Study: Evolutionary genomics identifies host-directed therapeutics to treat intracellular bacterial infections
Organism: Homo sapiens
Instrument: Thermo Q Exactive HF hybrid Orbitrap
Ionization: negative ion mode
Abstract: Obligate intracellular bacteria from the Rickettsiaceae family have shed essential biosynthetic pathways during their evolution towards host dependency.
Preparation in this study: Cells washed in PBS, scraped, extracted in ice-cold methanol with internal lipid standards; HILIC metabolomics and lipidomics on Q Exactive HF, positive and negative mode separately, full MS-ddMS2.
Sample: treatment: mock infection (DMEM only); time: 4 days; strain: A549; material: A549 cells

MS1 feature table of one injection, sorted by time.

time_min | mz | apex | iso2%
6.91 | 724.5376 | 1.9e5 | -
6.91 | 1532.1424 | 1.9e5 | -
6.91 | 1130.7522 | 1.8e5 | -
6.91 | 1580.2524 | 1.8e5 | -
6.91 | 918.3047 | 5.3e5 | -
6.91 | 647.5869 | 3.3e5 | -
6.91 | 709.5423 | 2.7e5 | -
6.91 | 921.2789 | 2.2e5 | -
6.91 | 652.5646 | 2.1e5 | -
6.91 | 710.5426 | 2.0e5 | -
6.91 | 742.5740 | 1.9e5 | -
6.91 | 809.6014 | 1.8e5 | -
6.92 | 886.6565 | 4.0e5 | -
6.92 | 815.5607 | 3.0e5 | -
6.92 | 602.5300 | 1.8e5 | -
6.93 | 1192.7952 | 9.8e5 | 31
6.93 | 1526.1902 | 7.3e5 | -
6.93 | 924.6738 | 4.5e5 | -
6.93 | 629.5492 | 3.1e5 | -
6.93 | 601.5272 | 2.2e5 | -
6.94 | 1292.8663 | 4.3e5 | -
6.94 | 1553.2078 | 2.2e5 | -
6.94 | 1178.7798 | 3.4e5 | 32
6.94 | 600.5330 | 3.1e5 | -
6.96 | 857.6466 | 7.2e5 | -
6.96 | 1291.8626 | 5.8e5 | -
6.96 | 1166.7779 | 3.3e5 | -
6.96 | 758.6082 | 2.5e5 | -
6.97 | 835.6183 | 4.7e5 | 16
6.97 | 858.6217 | 3.7e5 | -
6.97 | 914.6503 | 6.4e5 | 16
6.97 | 685.5426 | 5.3e5 | -
6.97 | 239.0596 | 2.7e5 | -
6.97 | 1592.2579 | 2.2e5 | 51
6.98 | 815.6303 | 1.1e6 | 15
6.98 | 900.6318 | 7.0e5 | 20
6.98 | 808.5976 | 2.6e5 | -
6.98 | 936.6720 | 2.5e5 | -
6.98 | 810.4049 | 2.3e5 | -
6.99 | 870.6687 | 7.5e5 | -
6.99 | 950.6878 | 3.4e5 | -
6.99 | 810.6469 | 1.8e5 | -
6.99 | 313.0786 | 1.8e5 | -
7.00 | 888.6919 | 8.9e5 | -
7.00 | 873.6745 | 7.9e5 | -
7.00 | 1502.1902 | 6.7e5 | 46
7.00 | 882.6619 | 5.8e5 | -
7.00 | 688.5174 | 3.9e5 | -
7.00 | 223.0280 | 3.8e5 | -
7.00 | 661.4982 | 2.9e5 | -
7.00 | 671.5272 | 2.6e5 | -
7.00 | 796.3897 | 2.3e5 | -
7.01 | 868.6467 | 3.9e5 | -
7.01 | 908.6786 | 3.1e5 | -
7.01 | 705.5783 | 2.9e5 | -
7.01 | 813.5397 | 2.2e5 | -
7.01 | 598.5173 | 2.0e5 | -
7.02 | 887.6892 | 1.6e6 | -
7.02 | 796.5503 | 4.6e5 | -
7.02 | 841.6463 | 2.6e5 | -
7.02 | 894.6610 | 2.5e5 | -
7.02 | 711.5594 | 2.0e5 | -
7.03 | 810.5651 | 1.1e6 | 12
7.03 | 1528.2095 | 3.8e5 | 71
7.03 | 728.6225 | 2.6e5 | -
7.03 | 1484.1432 | 2.5e5 | 60
7.03 | 641.5494 | 2.3e5 | -
7.03 | 508.3498 | 2.2e5 | -
7.03 | 1480.1091 | 2.1e5 | 61
7.03 | 1557.2391 | 1.8e5 | 48
7.03 | 926.6496 | 1.8e5 | -
7.03 | 1458.1285 | 7.8e5 | 47
7.03 | 791.5570 | 3.9e5 | -
7.03 | 1191.7841 | 2.8e5 | -
7.03 | 394.2632 | 2.6e5 | -
7.03 | 889.6842 | 2.0e5 | -
7.03 | 1526.1550 | 2.0e5 | -
7.04 | 859.6627 | 1.5e6 | -
7.04 | 758.5717 | 1.3e6 | 14
7.04 | 886.7010 | 3.8e5 | -
7.04 | 671.5593 | 2.4e5 | -
7.05 | 764.3997 | 2.3e5 | -
7.06 | 766.5770 | 1.5e6 | -
7.06 | 1541.2372 | 1.5e6 | 56
7.06 | 913.6137 | 3.4e5 | -
7.06 | 1060.8375 | 3.3e5 | -
7.06 | 662.5018 | 2.3e5 | -
7.06 | 481.3322 | 2.0e5 | -
7.06 | 834.6059 | 1.8e5 | -
7.07 | 344.1356 | 5.2e5 | -
7.07 | 642.5120 | 2.9e5 | -
7.08 | 659.5270 | 1.5e6 | -
7.08 | 645.5111 | 1.0e6 | 10
7.08 | 713.5371 | 5.3e5 | -
7.08 | 954.6998 | 5.0e5 | -
7.08 | 702.6050 | 2.8e5 | -
7.08 | 710.5378 | 2.7e5 | -
7.08 | 688.5890 | 2.2e5 | -
7.09 | 804.5928 | 1.1e6 | -
7.09 | 1055.7336 | 5.6e5 | -
